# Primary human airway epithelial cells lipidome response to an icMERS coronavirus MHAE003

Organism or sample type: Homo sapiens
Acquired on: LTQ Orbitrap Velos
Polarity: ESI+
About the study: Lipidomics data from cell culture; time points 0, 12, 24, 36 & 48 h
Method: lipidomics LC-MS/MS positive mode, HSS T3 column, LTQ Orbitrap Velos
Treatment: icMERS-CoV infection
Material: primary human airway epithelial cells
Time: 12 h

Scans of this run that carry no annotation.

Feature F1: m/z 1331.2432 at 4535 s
<pre>
1315.7081[100],
1314.6748[24],
1313.8053[13],
1272.6909[12],
681.9884[7],
819.1071[7],
428.7598[7],
517.8031[6],
750.1182[6],
668.0895[6],
543.7579[5],
665.1323[5],
987.4379[5],
1165.4896[5],
343.2223[5],
1246.4108[5],
1259.6603[5],
666.0337[5],
559.7107[5],
667.1938[5],
371.7136[5],
1273.9344[4],
1233.8284[4],
1076.4816[4],
552.0359[4],
1080.6393[4],
1022.6060[4],
1247.4204[4]
</pre>

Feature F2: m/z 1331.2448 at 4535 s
<pre>
1314.7378[100],
1314.0063[30],
667.0507[14],
664.9769[14],
666.0898[13],
1312.8022[10],
1232.7333[9],
1028.2570[9],
545.7728[8],
1164.6781[8],
611.8420[7],
477.7134[6],
954.1917[6],
823.9359[6],
667.9072[6],
803.9923[5],
1158.4365[5],
681.7421[5],
1204.4708[5],
613.8361[5],
357.3676[5],
483.7103[5],
1122.4220[5],
1315.4474[5],
858.1274[5],
1078.5890[5],
1294.8138[4],
543.7244[4]
</pre>

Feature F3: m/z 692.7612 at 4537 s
<pre>
674.9879[100],
675.9758[54],
538.7853[9]
</pre>

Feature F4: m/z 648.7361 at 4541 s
<pre>
648.7358[100],
647.7252[18],
648.5049[1],
648.5522[1],
648.9543[1],
648.4065[1],
648.4535[1],
649.0029[1],
648.3557[1]
</pre>

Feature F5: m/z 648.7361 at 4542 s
<pre>
649.0354[100],
648.1400[18]
</pre>

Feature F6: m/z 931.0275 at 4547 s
<pre>
931.0277[100],
618.6895[38],
913.0164[20],
646.7202[18],
352.3926[6],
622.6839[4],
604.6738[3],
674.7516[3],
590.6586[3],
914.0183[3],
324.3615[3],
650.7152[2],
619.6923[2],
632.7045[2],
338.3773[1],
350.3768[1]
</pre>

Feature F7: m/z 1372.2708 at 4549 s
<pre>
1354.8210[100],
1120.1376[27],
1354.0253[26],
1311.9231[26],
1269.9603[23],
1315.7675[22],
598.0323[17],
1314.5283[15],
358.0615[14],
1327.6053[13],
796.0490[12],
1310.6158[12],
1019.4963[11],
442.4280[10],
814.0121[10],
1369.7751[10],
1334.7168[10],
1002.9791[10],
1226.5527[9],
1336.5828[9],
1038.5344[9],
1006.4069[9],
938.2305[9],
1330.9580[9],
1227.3827[8],
1229.2795[8],
689.9266[8],
657.7739[7]
</pre>

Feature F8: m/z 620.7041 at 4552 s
<pre>
602.7808[100]
</pre>

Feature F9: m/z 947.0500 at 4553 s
<pre>
930.1027[100],
928.6177[18],
887.2534[8],
888.1456[6],
888.9774[6],
930.9556[5],
912.2601[4],
911.3580[4],
862.0500[4],
690.9060[3],
743.5006[3],
849.3972[3],
356.9460[3],
848.0598[2],
595.8992[2],
534.5198[2],
885.0193[2],
652.0217[2],
868.1869[2],
870.4866[2]
</pre>

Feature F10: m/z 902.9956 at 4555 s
<pre>
886.2534[100],
885.2561[60],
603.7783[22],
590.9272[18],
667.1010[11],
591.9898[10],
844.9089[9],
646.9641[9],
666.0420[5],
843.4916[4]
</pre>

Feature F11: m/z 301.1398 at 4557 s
<pre>
240.2982[100],
189.1595[56],
245.0620[47],
259.2909[42],
243.2478[39],
271.2797[39],
284.3526[34],
147.1819[32],
177.1459[23],
173.0709[21],
95.1021[20],
266.2396[19],
215.9179[16],
169.1619[16],
217.2313[15],
179.1239[13],
144.1093[13],
239.2589[12],
287.3602[11],
185.2328[10],
132.1736[9],
197.2424[9],
290.3095[8]
</pre>

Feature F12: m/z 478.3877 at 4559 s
<pre>
419.8514[100],
360.8379[43],
322.9134[31],
102.1275[21],
418.8538[20],
304.9034[15],
263.9021[8],
103.1308[6],
281.9124[4],
359.8395[4],
109.1011[3],
167.9928[3],
437.8613[3],
123.1172[3],
337.2713[3],
97.1016[2],
377.8434[2],
95.0851[2],
185.9856[2],
172.2217[2]
</pre>

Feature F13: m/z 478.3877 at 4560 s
<pre>
418.7490[100],
419.8490[74],
421.4361[68],
436.4680[62],
360.8298[51],
442.4320[45],
432.9091[40],
404.8439[32],
437.0771[28],
415.3011[25],
400.4232[23],
416.3809[21],
389.6949[20],
431.6956[19],
387.6679[19],
368.2758[18],
243.2366[15],
406.4988[14],
444.6964[13],
450.5464[13],
308.0386[13],
334.3066[12]
</pre>

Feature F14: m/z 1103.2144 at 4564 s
<pre>
1085.6179[100],
1084.8921[54],
1016.0682[47],
1073.3940[25],
639.7263[23],
997.5626[23],
782.8667[21],
872.9899[21],
763.9475[17],
935.1681[16],
1046.3529[16],
933.7014[14],
673.9019[14],
910.8591[13],
846.8700[13],
1005.3379[13],
1023.5446[13],
839.0425[12],
1027.2792[12],
920.1541[11],
1018.8850[11],
1016.9852[11],
1042.5486[11],
959.4733[11],
1068.4695[11],
986.1705[11],
956.1343[10],
570.8989[10]
</pre>

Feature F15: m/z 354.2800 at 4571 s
<pre>
103.0944[100],
175.1674[67],
337.3111[39],
118.1505[30],
294.3082[5],
296.3677[2]
</pre>

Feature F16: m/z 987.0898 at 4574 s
<pre>
970.4109[100],
969.5282[49],
968.7324[29],
927.0848[7],
928.1398[5],
886.6632[5],
952.1702[5],
929.2933[3],
902.1160[3],
788.0422[2],
942.5680[2]
</pre>

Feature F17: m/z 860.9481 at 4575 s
<pre>
860.9487[100],
300.3250[22],
356.3875[12],
296.3302[5],
842.9396[4],
352.3922[3],
282.3144[2],
184.0727[2],
338.3771[1],
328.3561[1],
773.4929[1],
272.2942[1]
</pre>

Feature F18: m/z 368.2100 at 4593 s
<pre>
132.1417[100],
350.4293[19],
351.4003[11],
307.3619[3]
</pre>

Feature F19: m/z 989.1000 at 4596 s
<pre>
972.3167[100],
971.4237[27],
954.0554[10],
953.1641[9],
970.3513[9],
928.9110[7],
930.8677[5],
947.3485[5],
911.6639[5],
927.8680[5],
859.8488[5],
649.8526[4],
926.1547[4],
979.9847[4],
792.2406[4],
930.0671[4],
874.1191[3],
660.8180[3],
924.2701[3],
798.9434[3],
870.8159[3],
923.0496[3],
716.0620[3],
829.9698[3],
904.1619[3],
956.0302[2],
946.4269[2],
210.2385[2]
</pre>

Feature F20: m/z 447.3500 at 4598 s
<pre>
289.1916[100],
141.1075[69],
429.5077[37],
307.3079[34],
431.2681[26],
430.4255[11],
389.4554[8],
388.4023[5],
149.1075[4],
288.0120[4],
390.3495[3],
438.4972[3],
412.4159[3],
343.1931[3],
362.3751[3],
391.4265[2],
386.6805[2]
</pre>

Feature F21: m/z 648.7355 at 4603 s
<pre>
630.8287[100]
</pre>

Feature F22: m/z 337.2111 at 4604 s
<pre>
320.2784[100],
279.3279[59],
295.2688[52],
309.3383[27],
249.2334[20],
235.2059[19],
222.2178[18],
275.3419[17],
261.2760[17],
225.2423[16],
179.2052[14],
287.6817[12],
187.1778[11],
180.1776[11],
133.1571[10],
282.2287[10],
239.2741[10],
274.2605[10],
196.2108[10],
259.1164[9],
157.1112[9],
294.3300[9],
127.0830[9],
159.0879[9]
</pre>

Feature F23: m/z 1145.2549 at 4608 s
<pre>
892.9209[100],
1060.4537[76],
1127.2323[73],
1128.4713[54],
901.1056[50],
782.7522[46],
1106.7482[36],
983.1385[36],
1089.4106[35],
893.9594[33],
1014.3365[29],
872.2269[28],
879.2794[25],
1043.0671[22],
908.9728[21],
874.0754[21],
950.7828[19],
796.9006[19],
292.3583[19],
1086.0706[18],
1103.1567[18],
604.2878[16],
866.6550[15],
641.5680[15],
1049.5748[15],
437.3646[14],
681.9570[14],
1074.7939[14]
</pre>

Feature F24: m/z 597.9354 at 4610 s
<pre>
579.6297[100],
580.6995[90],
581.6681[64],
539.7034[40],
540.5542[34],
513.5634[20],
479.5574[20],
537.5211[18],
481.9185[14],
521.4518[14],
503.3800[13],
552.4704[12],
467.4601[12],
491.0471[11],
525.5770[10],
391.4428[9],
522.7240[9],
267.2675[9],
475.5451[9],
415.4326[9],
582.5862[8],
480.3445[8],
507.6983[8],
413.4247[8],
464.7339[8],
538.4926[7],
510.0458[7],
561.7454[7]
</pre>

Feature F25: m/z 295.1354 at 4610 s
<pre>
277.3478[100],
235.2849[14],
253.2743[7],
279.2153[7],
218.9380[6],
236.2196[4],
209.1425[4],
149.1781[4],
165.1589[4],
207.1992[4],
260.3033[4],
210.2088[3],
95.0157[2]
</pre>

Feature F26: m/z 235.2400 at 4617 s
<pre>
138.1228[100],
218.1710[29],
136.1785[29],
161.1898[11],
207.7625[7],
164.1363[6],
163.0170[6],
151.1420[4],
133.1485[3],
113.1368[3],
149.1935[2]
</pre>

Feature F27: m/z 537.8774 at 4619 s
<pre>
520.3895[100],
521.2735[97],
479.0187[48],
504.2423[40],
505.2558[36],
519.7435[32],
477.9521[31],
419.9379[30],
281.2403[21],
282.1558[17],
283.2520[15],
259.1261[4],
480.1744[4],
494.4242[3],
496.0911[2],
301.2476[2],
501.5708[2],
343.3160[2]
</pre>

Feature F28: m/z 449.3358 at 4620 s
<pre>
431.4693[100],
432.5111[31],
391.3587[20],
403.6691[11],
389.2726[11],
433.3204[10],
392.4114[9],
364.3374[7],
360.2877[6],
307.3733[5],
390.3979[5],
293.3620[5],
399.3244[4],
375.4271[4],
393.3958[3],
441.5307[3],
137.1528[3],
233.2205[2]
</pre>

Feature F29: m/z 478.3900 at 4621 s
<pre>
419.8517[100],
322.9140[35],
360.8377[30],
418.8553[20],
304.9032[18],
102.1276[12],
359.8424[6],
123.1165[4],
263.8990[3],
103.1309[3],
95.0852[3],
167.9930[3],
437.8704[3],
109.1011[3],
337.2755[2],
436.8497[2]
</pre>

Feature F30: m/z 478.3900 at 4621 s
<pre>
460.5058[100],
461.4837[55],
420.3202[34],
419.5012[21],
337.3735[19],
433.5203[15],
442.4200[15],
360.1524[13],
393.3397[12],
443.4951[12],
360.9955[11],
421.4298[11],
415.1359[10],
435.4934[10],
470.7692[9],
469.8314[8],
434.5332[8],
379.3346[8],
462.2084[7],
404.3707[6],
436.3034[6],
122.9431[5],
394.1584[4],
388.4693[4],
451.4406[4],
263.3091[4],
318.3801[4],
283.1177[4]
</pre>
